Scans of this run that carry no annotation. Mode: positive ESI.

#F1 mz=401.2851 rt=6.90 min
95.037 ... 53;
95.085 ... 277;
97.017 ... 47;
97.105 ... 66;
99.044 ... 83;
107.070 ... 50;
109.032 ... 93;
109.066 ... 60;
109.101 ... 285;
120.087 ... 50;
123.111 ... 71;
127.035 ... 130;
137.047 ... 72;
145.122 ... 48;
147.121 ... 49;
187.152 ... 79;
213.164 ... 61;
218.085 ... 52;
221.227 ... 61;
239.172 ... 63;
239.230 ... 209;
399.304 ... 1000

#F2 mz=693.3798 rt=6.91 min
184.073 ... 44;
185.042 ... 161;
293.100 ... 43;
355.277 ... 29;
357.236 ... 144;
358.242 ... 54;
423.268 ... 38;
585.322 ... 1000;
586.326 ... 308;
587.320 ... 68;
691.467 ... 23;
693.382 ... 974

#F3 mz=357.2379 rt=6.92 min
117.075 ... 59;
120.087 ... 49;
121.099 ... 54;
133.098 ... 69;
134.997 ... 52;
135.102 ... 76;
135.121 ... 86;
140.962 ... 49;
145.067 ... 56;
159.117 ... 56;
170.055 ... 54;
176.149 ... 61;
181.028 ... 51;
194.106 ... 49;
237.116 ... 62;
355.284 ... 1000;
357.237 ... 298

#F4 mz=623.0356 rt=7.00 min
125.991 ... 76;
184.074 ... 95;
274.933 ... 83;
289.937 ... 83;
290.926 ... 65;
331.956 ... 117;
349.959 ... 58;
351.963 ... 95;
353.955 ... 104;
393.969 ... 330;
413.973 ... 132;
415.972 ... 139;
455.984 ... 179;
457.984 ... 76;
475.991 ... 233;
477.987 ... 431;
478.995 ... 66;
539.892 ... 71;
540.005 ... 1000;
541.010 ... 162;
558.012 ... 403;
623.030 ... 882

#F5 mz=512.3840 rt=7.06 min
95.084 ... 41;
97.102 ... 70;
104.108 ... 92;
107.081 ... 48;
123.113 ... 64;
135.116 ... 137;
142.025 ... 1000;
147.113 ... 60;
161.133 ... 88;
163.144 ... 54;
184.070 ... 118;
198.981 ... 49;
203.181 ... 57;
217.199 ... 59;
341.291 ... 73;
369.350 ... 89;
370.353 ... 49;
371.363 ... 89;
444.444 ... 43;
509.218 ... 40;
509.277 ... 86;
510.278 ... 62

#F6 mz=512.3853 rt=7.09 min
95.072 ... 44;
104.139 ... 43;
121.061 ... 45;
121.100 ... 46;
124.996 ... 48;
135.114 ... 68;
142.026 ... 1000;
147.118 ... 54;
149.133 ... 89;
161.135 ... 61;
184.075 ... 168;
189.166 ... 68;
198.973 ... 67;
219.206 ... 48;
243.214 ... 46;
341.306 ... 150;
369.354 ... 68;
444.453 ... 62;
453.199 ... 53;
453.228 ... 49;
509.279 ... 334;
510.268 ... 202

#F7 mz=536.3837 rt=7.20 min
95.082 ... 63;
104.107 ... 131;
109.105 ... 64;
125.000 ... 71;
142.027 ... 722;
149.130 ... 64;
175.149 ... 98;
176.993 ... 377;
177.159 ... 65;
184.075 ... 141;
195.002 ... 1000;
196.013 ... 73;
205.058 ... 65;
269.031 ... 143;
283.243 ... 59;
341.308 ... 628;
342.307 ... 237;
395.366 ... 92;
429.365 ... 66;
443.226 ... 100;
443.256 ... 98;
533.378 ... 71

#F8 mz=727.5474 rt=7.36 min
171.006 ... 29;
184.075 ... 198;
189.015 ... 37;
273.032 ... 46;
301.140 ... 181;
302.137 ... 24;
337.267 ... 128;
338.264 ... 32;
339.289 ... 32;
369.292 ... 27;
413.264 ... 1000;
414.267 ... 257;
415.270 ... 48;
542.489 ... 31

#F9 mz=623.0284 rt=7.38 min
125.993 ... 62;
184.076 ... 47;
248.978 ... 69;
269.936 ... 55;
274.924 ... 64;
311.952 ... 68;
331.951 ... 104;
337.267 ... 61;
349.966 ... 58;
351.955 ... 66;
353.958 ... 51;
393.966 ... 177;
395.966 ... 53;
413.975 ... 106;
415.969 ... 102;
455.983 ... 161;
475.989 ... 158;
477.985 ... 318;
540.002 ... 919;
541.006 ... 92;
558.015 ... 279;
623.030 ... 1000

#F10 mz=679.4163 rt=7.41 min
109.089 ... 40;
159.082 ... 34;
184.074 ... 132;
185.076 ... 29;
337.273 ... 65;
361.231 ... 30;
361.311 ... 32;
363.289 ... 50;
367.288 ... 82;
369.292 ... 30;
375.225 ... 51;
411.274 ... 31;
413.253 ... 41;
413.290 ... 31;
430.322 ... 33;
516.230 ... 31;
646.457 ... 37;
676.437 ... 30;
676.473 ... 36;
677.347 ... 39;
677.476 ... 111;
679.421 ... 1000

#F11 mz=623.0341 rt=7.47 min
184.069 ... 120;
247.928 ... 69;
269.944 ... 62;
290.925 ... 63;
291.935 ... 79;
331.947 ... 76;
351.969 ... 101;
353.950 ... 88;
393.969 ... 198;
413.969 ... 179;
415.960 ... 132;
415.975 ... 133;
455.987 ... 283;
457.981 ... 60;
475.992 ... 224;
477.990 ... 428;
539.907 ... 67;
540.006 ... 918;
541.007 ... 156;
558.013 ... 317;
559.026 ... 69;
623.032 ... 1000

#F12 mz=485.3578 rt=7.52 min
119.087 ... 19;
123.111 ... 19;
132.034 ... 22;
154.135 ... 21;
157.026 ... 32;
177.049 ... 59;
178.058 ... 19;
179.142 ... 29;
228.225 ... 19;
240.182 ... 18;
249.210 ... 19;
256.250 ... 25;
257.246 ... 74;
282.281 ... 23;
283.267 ... 26;
294.289 ... 22;
311.287 ... 20;
351.227 ... 21;
483.304 ... 20;
483.348 ... 52;
483.382 ... 27;
485.358 ... 1000

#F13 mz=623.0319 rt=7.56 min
189.170 ... 57;
289.937 ... 69;
290.920 ... 75;
291.941 ... 58;
329.957 ... 61;
331.954 ... 154;
351.961 ... 118;
371.962 ... 57;
393.973 ... 418;
395.959 ... 67;
413.977 ... 186;
415.976 ... 249;
455.989 ... 123;
457.980 ... 145;
475.988 ... 221;
477.985 ... 397;
478.980 ... 84;
540.007 ... 1000;
541.013 ... 173;
558.015 ... 399;
621.434 ... 55;
623.032 ... 868

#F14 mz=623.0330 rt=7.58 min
184.071 ... 68;
269.945 ... 55;
289.941 ... 96;
291.936 ... 95;
311.949 ... 61;
331.957 ... 95;
351.958 ... 77;
352.928 ... 65;
393.971 ... 226;
395.968 ... 66;
413.975 ... 147;
415.969 ... 173;
455.986 ... 218;
457.995 ... 61;
475.994 ... 235;
477.988 ... 409;
478.973 ... 86;
540.009 ... 908;
541.006 ... 143;
558.016 ... 292;
602.026 ... 69;
623.031 ... 1000

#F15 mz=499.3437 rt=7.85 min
128.059 ... 863;
133.101 ... 504;
142.074 ... 374;
143.033 ... 352;
143.078 ... 511;
145.057 ... 396;
156.961 ... 414;
159.118 ... 404;
171.075 ... 424;
171.115 ... 1000;
175.107 ... 329;
183.103 ... 337;
184.080 ... 392;
189.162 ... 993;
199.108 ... 671;
215.145 ... 531;
221.079 ... 376;
229.157 ... 417;
231.174 ... 563;
479.355 ... 514;
497.275 ... 382;
497.493 ... 583

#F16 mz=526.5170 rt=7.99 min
133.100 ... 79;
184.033 ... 58;
184.072 ... 300;
226.253 ... 65;
252.269 ... 64;
254.288 ... 76;
262.254 ... 60;
264.256 ... 150;
268.260 ... 103;
270.280 ... 604;
271.267 ... 170;
280.263 ... 166;
282.275 ... 1000;
283.283 ... 149;
284.258 ... 59;
298.271 ... 118;
300.289 ... 581;
301.284 ... 88;
302.289 ... 62;
523.387 ... 56;
523.502 ... 84;
526.513 ... 159

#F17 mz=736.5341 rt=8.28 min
121.104 ... 6;
184.073 ... 235;
185.076 ... 18;
264.272 ... 7;
265.260 ... 11;
282.267 ... 15;
283.285 ... 14;
300.283 ... 9;
320.252 ... 8;
391.181 ... 14;
413.264 ... 19;
414.282 ... 7;
454.281 ... 15;
482.302 ... 17;
536.502 ... 8;
554.512 ... 23;
556.462 ... 7;
572.521 ... 8;
733.458 ... 11;
733.498 ... 10;
734.503 ... 10;
736.533 ... 1000

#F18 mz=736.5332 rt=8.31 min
184.073 ... 908;
185.073 ... 86;
264.262 ... 26;
265.247 ... 23;
282.276 ... 82;
300.280 ... 30;
338.266 ... 23;
391.177 ... 33;
413.210 ... 20;
413.264 ... 109;
414.262 ... 28;
454.282 ... 45;
482.321 ... 27;
518.500 ... 21;
554.508 ... 98;
555.507 ... 36;
573.537 ... 21;
601.420 ... 20;
733.492 ... 22;
733.540 ... 44;
734.548 ... 45;
736.533 ... 1000

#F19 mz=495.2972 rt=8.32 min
99.086 ... 30;
109.099 ... 26;
148.113 ... 35;
155.079 ... 26;
158.960 ... 41;
159.158 ... 26;
184.067 ... 64;
240.267 ... 34;
268.298 ... 32;
465.241 ... 31;
478.498 ... 40;
492.480 ... 30;
493.333 ... 46;
493.523 ... 27;
495.297 ... 1000

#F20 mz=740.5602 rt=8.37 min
146.979 ... 22;
184.074 ... 84;
200.950 ... 15;
226.945 ... 9;
338.260 ... 20;
413.269 ... 34;
414.252 ... 10;
441.292 ... 44;
442.303 ... 37;
443.316 ... 10;
528.348 ... 28;
529.361 ... 10;
558.488 ... 25;
560.502 ... 12;
578.514 ... 83;
579.484 ... 24;
601.441 ... 15;
682.466 ... 17;
736.527 ... 42;
737.536 ... 86;
738.520 ... 62;
740.562 ... 1000

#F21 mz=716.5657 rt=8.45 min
184.072 ... 467;
252.266 ... 177;
253.273 ... 41;
254.245 ... 42;
262.248 ... 68;
264.267 ... 1000;
265.271 ... 167;
266.275 ... 73;
272.256 ... 70;
282.277 ... 124;
284.293 ... 100;
302.299 ... 40;
506.482 ... 59;
507.491 ... 35;
518.494 ... 168;
519.496 ... 59;
520.506 ... 91;
536.500 ... 91;
537.504 ... 52;
538.522 ... 240;
539.519 ... 62;
556.509 ... 65

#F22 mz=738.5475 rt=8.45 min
184.030 ... 23;
184.072 ... 240;
185.071 ... 23;
186.065 ... 20;
301.139 ... 49;
324.241 ... 22;
338.275 ... 24;
401.288 ... 30;
413.261 ... 88;
414.221 ... 20;
414.271 ... 23;
441.298 ... 122;
442.295 ... 33;
528.340 ... 19;
554.493 ... 24;
558.452 ... 26;
578.517 ... 38;
682.446 ... 26;
683.483 ... 19;
735.509 ... 27;
736.550 ... 80;
738.550 ... 1000

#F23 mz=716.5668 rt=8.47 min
184.072 ... 401;
252.269 ... 228;
253.268 ... 31;
254.251 ... 40;
262.253 ... 52;
264.267 ... 1000;
265.271 ... 186;
266.287 ... 41;
272.258 ... 52;
282.237 ... 31;
282.277 ... 134;
283.278 ... 35;
284.294 ... 78;
506.487 ... 52;
518.491 ... 164;
519.497 ... 72;
520.508 ... 64;
521.505 ... 28;
536.503 ... 125;
537.507 ... 40;
538.517 ... 131;
556.534 ... 41

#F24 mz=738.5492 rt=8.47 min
184.074 ... 127;
185.067 ... 13;
186.051 ... 10;
301.140 ... 12;
338.263 ... 17;
339.269 ... 10;
401.302 ... 32;
413.264 ... 57;
414.267 ... 29;
441.275 ... 19;
441.303 ... 14;
442.299 ... 14;
484.325 ... 18;
554.489 ... 12;
558.418 ... 11;
558.472 ... 22;
576.490 ... 14;
682.467 ... 11;
735.541 ... 11;
736.434 ... 14;
736.535 ... 23;
738.550 ... 1000

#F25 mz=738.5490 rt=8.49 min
109.102 ... 7;
184.070 ... 84;
185.073 ... 9;
282.279 ... 8;
301.127 ... 7;
401.283 ... 10;
402.307 ... 7;
413.261 ... 28;
414.269 ... 11;
441.290 ... 20;
484.243 ... 7;
484.328 ... 14;
546.333 ... 8;
553.349 ... 8;
576.493 ... 12;
579.514 ... 8;
646.522 ... 7;
671.461 ... 7;
735.497 ... 21;
736.498 ... 11;
736.539 ... 18;
738.549 ... 1000

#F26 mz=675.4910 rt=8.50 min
109.104 ... 42;
123.116 ... 30;
177.086 ... 66;
184.066 ... 212;
200.955 ... 53;
239.124 ... 31;
247.171 ... 27;
281.143 ... 43;
282.278 ... 53;
357.266 ... 45;
365.231 ... 29;
395.251 ... 128;
396.250 ... 43;
401.297 ... 46;
589.385 ... 32;
614.464 ... 38;
644.468 ... 34;
645.487 ... 184;
646.495 ... 31;
672.459 ... 65;
673.466 ... 203;
675.491 ... 1000

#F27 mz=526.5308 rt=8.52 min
179.016 ... 8;
184.077 ... 15;
184.890 ... 7;
195.118 ... 8;
198.977 ... 7;
252.248 ... 14;
252.274 ... 9;
270.266 ... 26;
282.272 ... 10;
284.278 ... 10;
284.306 ... 12;
298.274 ... 9;
298.302 ... 7;
300.294 ... 12;
370.330 ... 8;
431.299 ... 7;
496.492 ... 7;
523.405 ... 22;
524.366 ... 16;
524.418 ... 19;
524.516 ... 95;
526.533 ... 1000

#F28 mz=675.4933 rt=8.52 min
153.132 ... 39;
177.088 ... 32;
184.072 ... 188;
200.952 ... 83;
336.925 ... 51;
338.350 ... 33;
339.226 ... 34;
357.249 ... 67;
357.283 ... 36;
395.256 ... 242;
401.284 ... 45;
643.422 ... 34;
643.489 ... 37;
645.465 ... 69;
645.499 ... 101;
646.489 ... 102;
657.443 ... 34;
672.434 ... 54;
672.481 ... 48;
673.473 ... 184;
673.613 ... 31;
675.491 ... 1000

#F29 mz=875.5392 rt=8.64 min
413.262 ... 17;
414.268 ... 10;
415.313 ... 14;
441.300 ... 13;
455.313 ... 13;
485.352 ... 7;
576.338 ... 7;
590.320 ... 7;
738.566 ... 8;
740.576 ... 9;
741.565 ... 8;
749.514 ... 18;
762.461 ... 7;
789.399 ... 7;
789.465 ... 21;
790.466 ... 10;
791.475 ... 7;
803.472 ... 30;
804.486 ... 14;
805.484 ... 8;
808.578 ... 14;
875.540 ... 1000

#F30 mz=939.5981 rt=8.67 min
136.068 ... 41;
159.125 ... 37;
184.072 ... 102;
200.957 ... 39;
225.143 ... 35;
226.949 ... 69;
268.957 ... 37;
291.159 ... 35;
305.982 ... 90;
415.310 ... 42;
464.888 ... 38;
509.231 ... 40;
522.391 ... 37;
562.262 ... 37;
621.468 ... 37;
671.467 ... 35;
725.556 ... 36;
801.566 ... 42;
805.521 ... 36;
937.515 ... 102;
937.603 ... 148;
939.604 ... 1000

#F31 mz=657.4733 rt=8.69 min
217.144 ... 34;
252.870 ... 34;
259.133 ... 47;
261.148 ... 47;
263.071 ... 40;
263.106 ... 60;
264.108 ... 31;
265.141 ... 43;
301.196 ... 32;
329.213 ... 39;
333.143 ... 80;
347.219 ... 103;
348.211 ... 37;
353.208 ... 34;
365.233 ... 59;
515.322 ... 34;
557.376 ... 38;
592.505 ... 45;
654.451 ... 66;
655.375 ... 63;
655.427 ... 119;
657.472 ... 1000

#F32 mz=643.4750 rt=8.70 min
107.087 ... 81;
142.939 ... 62;
165.083 ... 83;
193.118 ... 69;
195.095 ... 83;
200.949 ... 127;
206.125 ... 66;
209.116 ... 85;
221.112 ... 69;
225.117 ... 82;
235.174 ... 67;
249.153 ... 89;
350.249 ... 64;
379.237 ... 64;
577.475 ... 66;
613.471 ... 97;
615.467 ... 83;
640.483 ... 125;
641.450 ... 395;
641.471 ... 371;
641.587 ... 88;
643.472 ... 1000

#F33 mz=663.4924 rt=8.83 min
128.032 ... 32;
236.176 ... 24;
334.235 ... 49;
421.266 ... 201;
422.268 ... 44;
429.294 ... 26;
429.329 ... 29;
522.530 ... 26;
530.441 ... 30;
558.450 ... 29;
576.457 ... 178;
577.466 ... 82;
594.504 ... 151;
595.516 ... 65;
596.514 ... 32;
645.477 ... 75;
646.477 ... 51;
660.445 ... 34;
660.488 ... 34;
661.454 ... 56;
661.505 ... 93;
663.488 ... 1000

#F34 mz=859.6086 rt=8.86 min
171.004 ... 20;
189.017 ... 66;
301.139 ... 111;
329.167 ... 94;
330.163 ... 26;
413.264 ... 1000;
414.270 ... 262;
415.276 ... 27;
469.329 ... 670;
470.332 ... 237;
471.319 ... 22;
542.482 ... 56;
543.496 ... 31;
666.438 ... 48;
666.486 ... 53;
725.561 ... 51

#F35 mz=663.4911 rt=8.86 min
128.027 ... 36;
235.174 ... 40;
334.229 ... 60;
381.251 ... 35;
403.259 ... 41;
421.264 ... 193;
422.255 ... 39;
429.327 ... 46;
522.525 ... 112;
523.514 ... 50;
576.420 ... 93;
576.461 ... 228;
577.501 ... 37;
594.501 ... 269;
595.503 ... 69;
645.440 ... 41;
645.470 ... 53;
646.480 ... 52;
660.465 ... 67;
660.500 ... 65;
661.488 ... 137;
663.493 ... 1000

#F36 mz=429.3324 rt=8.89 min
133.097 ... 56;
135.079 ... 45;
149.097 ... 130;
158.967 ... 52;
163.105 ... 51;
165.090 ... 1000;
166.093 ... 52;
177.092 ... 169;
177.125 ... 95;
179.106 ... 92;
191.108 ... 174;
204.111 ... 52;
205.092 ... 59;
205.123 ... 104;
215.140 ... 72;
219.137 ... 151;
233.155 ... 84;
247.170 ... 54;
303.237 ... 46;
331.246 ... 49;
401.362 ... 50;
429.327 ... 797

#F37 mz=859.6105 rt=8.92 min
146.980 ... 45;
171.006 ... 28;
181.118 ... 21;
189.015 ... 34;
301.139 ... 93;
329.167 ... 97;
330.182 ... 20;
413.263 ... 1000;
414.195 ... 27;
414.264 ... 233;
415.272 ... 46;
429.340 ... 22;
454.292 ... 36;
469.327 ... 719;
470.330 ... 231;
471.329 ... 32;
542.491 ... 53;
543.498 ... 30;
666.485 ... 79;
667.479 ... 26;
725.550 ... 84;
726.522 ... 20

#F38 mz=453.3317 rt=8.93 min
186.992 ... 43;
187.036 ... 1000;
188.041 ... 168;
189.023 ... 37;
228.068 ... 42;
249.722 ... 29;
301.143 ... 34;
320.126 ... 24;
386.293 ... 24;
413.267 ... 58;
451.362 ... 22

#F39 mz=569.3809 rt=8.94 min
145.101 ... 107;
197.131 ... 128;
226.951 ... 109;
264.271 ... 128;
270.285 ... 101;
280.271 ... 99;
282.275 ... 491;
283.272 ... 155;
284.286 ... 291;
285.286 ... 86;
300.290 ... 465;
301.293 ... 108;
309.233 ... 84;
310.305 ... 102;
311.266 ... 84;
312.325 ... 172;
328.320 ... 221;
566.563 ... 897;
567.428 ... 108;
567.467 ... 91;
567.561 ... 625;
569.384 ... 1000

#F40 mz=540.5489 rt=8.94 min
102.093 ... 15;
109.105 ... 15;
121.099 ... 20;
190.096 ... 15;
200.951 ... 44;
213.130 ... 18;
252.275 ... 19;
256.260 ... 16;
257.266 ... 18;
270.269 ... 39;
271.281 ... 18;
282.273 ... 16;
283.264 ... 17;
283.287 ... 19;
284.287 ... 29;
311.300 ... 25;
312.251 ... 16;
312.274 ... 17;
499.280 ... 20;
524.461 ... 35;
538.533 ... 87;
540.546 ... 1000

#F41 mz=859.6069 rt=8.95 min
146.980 ... 45;
158.961 ... 34;
189.014 ... 71;
301.096 ... 33;
301.140 ... 87;
329.169 ... 164;
413.265 ... 1000;
414.195 ... 39;
414.268 ... 268;
415.273 ... 57;
447.333 ... 55;
469.329 ... 842;
470.305 ... 130;
470.334 ... 208;
542.447 ... 66;
542.487 ... 96;
543.487 ... 43;
666.482 ... 140;
667.474 ... 67;
725.551 ... 182;
726.553 ... 78;
857.573 ... 35

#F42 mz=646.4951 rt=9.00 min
576.497 ... 27;
578.344 ... 32;
578.509 ... 1000;
579.510 ... 328;
580.505 ... 66;
643.473 ... 90;
644.489 ... 80;
646.504 ... 60

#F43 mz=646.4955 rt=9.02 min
331.233 ... 21;
576.496 ... 69;
577.500 ... 32;
578.413 ... 128;
578.512 ... 1000;
579.421 ... 48;
579.514 ... 464;
580.437 ... 22;
580.517 ... 80;
643.492 ... 171;
644.370 ... 28;
644.490 ... 161;
646.493 ... 69

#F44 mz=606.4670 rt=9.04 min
128.027 ... 45;
184.071 ... 47;
200.929 ... 52;
200.951 ... 114;
203.105 ... 38;
249.138 ... 38;
317.207 ... 85;
318.206 ... 34;
349.233 ... 56;
364.249 ... 81;
378.259 ... 140;
379.261 ... 85;
519.342 ... 36;
519.430 ... 102;
520.447 ... 40;
521.425 ... 36;
588.453 ... 93;
603.373 ... 38;
603.481 ... 96;
604.424 ... 52;
604.502 ... 81;
606.466 ... 1000

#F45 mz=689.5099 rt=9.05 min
177.064 ... 72;
177.086 ... 167;
184.071 ... 239;
301.133 ... 58;
336.192 ... 88;
383.236 ... 77;
383.263 ... 103;
395.250 ... 76;
413.253 ... 58;
443.340 ... 68;
553.456 ... 60;
624.466 ... 58;
628.443 ... 91;
629.427 ... 76;
657.501 ... 58;
659.490 ... 171;
686.435 ... 77;
686.505 ... 161;
686.636 ... 79;
687.506 ... 246;
687.570 ... 65;
689.511 ... 1000

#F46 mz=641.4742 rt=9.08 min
200.953 ... 61;
209.115 ... 60;
248.147 ... 48;
283.268 ... 176;
311.301 ... 142;
312.294 ... 53;
331.225 ... 68;
333.237 ... 63;
347.218 ... 138;
349.168 ... 42;
349.201 ... 67;
349.231 ... 78;
443.345 ... 81;
477.296 ... 42;
576.451 ... 70;
576.499 ... 119;
612.461 ... 50;
638.424 ... 49;
638.496 ... 55;
638.602 ... 50;
639.428 ... 152;
641.471 ... 1000

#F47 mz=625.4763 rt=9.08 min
219.136 ... 90;
259.134 ... 90;
261.140 ... 129;
263.162 ... 83;
273.147 ... 96;
301.170 ... 81;
330.212 ... 676;
331.226 ... 82;
332.239 ... 89;
341.265 ... 114;
370.228 ... 111;
393.955 ... 94;
415.971 ... 86;
475.995 ... 114;
477.990 ... 102;
540.009 ... 205;
558.474 ... 221;
580.413 ... 105;
622.032 ... 996;
623.031 ... 419;
623.469 ... 584;
625.477 ... 1000

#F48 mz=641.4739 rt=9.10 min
147.115 ... 51;
200.952 ... 71;
209.099 ... 55;
209.114 ... 71;
221.111 ... 54;
261.145 ... 97;
264.259 ... 53;
275.165 ... 76;
283.263 ... 181;
311.298 ... 137;
331.219 ... 90;
347.212 ... 92;
349.172 ... 54;
349.234 ... 79;
541.400 ... 59;
576.456 ... 56;
576.507 ... 157;
578.511 ... 75;
613.469 ... 77;
638.615 ... 60;
639.461 ... 242;
641.474 ... 1000

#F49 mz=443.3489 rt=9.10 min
137.061 ... 684;
166.152 ... 715;
173.027 ... 1000;
231.140 ... 766;
441.338 ... 694

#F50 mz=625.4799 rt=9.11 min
189.125 ... 125;
218.915 ... 82;
301.179 ... 73;
330.141 ... 80;
330.211 ... 247;
332.230 ... 182;
341.198 ... 94;
341.250 ... 83;
347.219 ... 86;
349.225 ... 68;
393.985 ... 81;
402.293 ... 76;
415.964 ... 84;
478.001 ... 79;
539.990 ... 177;
558.014 ... 131;
558.485 ... 210;
621.892 ... 74;
622.031 ... 936;
623.037 ... 387;
623.464 ... 459;
625.480 ... 1000

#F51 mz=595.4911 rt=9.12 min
142.938 ... 294;
143.031 ... 43;
160.952 ... 47;
164.923 ... 67;
171.107 ... 28;
226.939 ... 28;
283.271 ... 30;
309.240 ... 112;
310.243 ... 60;
310.310 ... 29;
311.298 ... 28;
312.320 ... 49;
340.349 ... 60;
341.303 ... 35;
399.337 ... 29;
511.265 ... 58;
592.521 ... 509;
593.395 ... 83;
593.441 ... 105;
593.527 ... 356;
593.599 ... 33;
595.492 ... 1000

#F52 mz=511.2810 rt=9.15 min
104.972 ... 28;
142.937 ... 1000;
144.934 ... 30;
256.261 ... 121;
257.271 ... 27;
283.256 ... 43;
443.357 ... 214;
444.316 ... 24;
444.347 ... 29;
444.381 ... 43;
469.331 ... 40;
469.378 ... 54;
508.429 ... 31;
509.430 ... 26

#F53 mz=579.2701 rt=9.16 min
109.103 ... 26;
142.938 ... 335;
142.972 ... 22;
145.108 ... 32;
164.869 ... 58;
164.921 ... 1000;
166.916 ... 54;
182.931 ... 21;
210.940 ... 32;
235.130 ... 20;
443.343 ... 52;
511.284 ... 87;
512.281 ... 31;
552.304 ... 24;
576.250 ... 26;
576.454 ... 179;
576.551 ... 27;
577.332 ... 23;
577.400 ... 89;
577.455 ... 179

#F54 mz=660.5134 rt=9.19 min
333.218 ... 38;
592.335 ... 20;
592.398 ... 65;
592.524 ... 1000;
593.530 ... 477;
594.529 ... 85;
627.427 ... 22;
657.428 ... 29;
657.484 ... 82;
657.508 ... 83;
658.474 ... 65;
658.509 ... 64

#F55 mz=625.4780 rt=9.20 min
165.088 ... 75;
175.108 ... 77;
219.135 ... 68;
233.143 ... 87;
259.203 ... 67;
261.144 ... 83;
330.217 ... 79;
332.231 ... 110;
333.242 ... 66;
347.215 ... 65;
364.224 ... 92;
401.288 ... 91;
477.986 ... 78;
540.002 ... 146;
622.028 ... 799;
622.538 ... 69;
623.034 ... 286;
623.386 ... 71;
623.436 ... 155;
623.468 ... 130;
623.561 ... 68;
625.477 ... 1000

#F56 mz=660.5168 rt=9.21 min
135.119 ... 34;
143.086 ... 24;
248.173 ... 24;
317.218 ... 30;
333.238 ... 91;
357.277 ... 40;
377.259 ... 27;
571.466 ... 30;
592.344 ... 28;
592.389 ... 49;
592.524 ... 1000;
593.533 ... 444;
594.514 ... 60;
594.541 ... 65;
625.468 ... 28;
627.486 ... 24;
657.412 ... 39;
657.476 ... 143;
658.396 ... 29;
658.514 ... 121;
658.620 ... 31;
660.523 ... 102

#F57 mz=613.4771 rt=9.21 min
109.067 ... 67;
142.938 ... 80;
161.132 ... 97;
164.922 ... 164;
205.161 ... 59;
209.118 ... 51;
225.128 ... 56;
235.168 ... 131;
263.171 ... 53;
277.179 ... 52;
283.263 ... 64;
315.189 ... 59;
317.177 ... 74;
317.210 ... 152;
319.220 ... 326;
329.175 ... 52;
332.219 ... 62;
333.236 ... 353;
334.240 ... 92;
610.414 ... 54;
611.471 ... 294;
613.471 ... 1000

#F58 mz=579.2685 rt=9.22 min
95.050 ... 31;
124.124 ... 26;
131.093 ... 25;
133.099 ... 23;
135.119 ... 32;
142.939 ... 371;
144.926 ... 26;
164.920 ... 1000;
166.911 ... 24;
176.150 ... 22;
189.155 ... 33;
215.181 ... 23;
229.187 ... 28;
262.263 ... 40;
274.183 ... 24;
280.271 ... 35;
295.205 ... 31;
443.360 ... 32;
576.463 ... 88;
577.366 ... 26;
577.419 ... 22;
577.473 ... 66

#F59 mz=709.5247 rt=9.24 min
142.941 ... 34;
164.079 ... 35;
164.916 ... 50;
232.923 ... 42;
265.253 ... 33;
321.247 ... 36;
330.213 ... 62;
331.219 ... 37;
345.221 ... 44;
359.223 ... 47;
414.270 ... 46;
481.368 ... 45;
592.532 ... 44;
595.389 ... 38;
612.423 ... 41;
642.398 ... 32;
642.458 ... 171;
643.472 ... 76;
707.156 ... 54;
707.434 ... 71;
707.521 ... 114;
709.520 ... 1000

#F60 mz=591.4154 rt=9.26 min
142.938 ... 191;
165.075 ... 16;
183.087 ... 14;
302.191 ... 15;
322.194 ... 19;
331.232 ... 15;
332.227 ... 25;
335.197 ... 13;
336.196 ... 15;
417.281 ... 13;
457.360 ... 51;
485.334 ... 62;
486.309 ... 13;
486.339 ... 13;
499.342 ... 81;
500.355 ... 46;
571.466 ... 14;
573.458 ... 20;
588.476 ... 28;
589.409 ... 89;
589.474 ... 85;
591.416 ... 1000

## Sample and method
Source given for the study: animalia
Acquired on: maXis
Preparation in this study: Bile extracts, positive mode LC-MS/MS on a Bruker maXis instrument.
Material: bile
Method: positive mode LC-MS/MS, maXis
Data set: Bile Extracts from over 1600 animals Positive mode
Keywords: Bile Acids, Animals, Bile Salts
MassIVE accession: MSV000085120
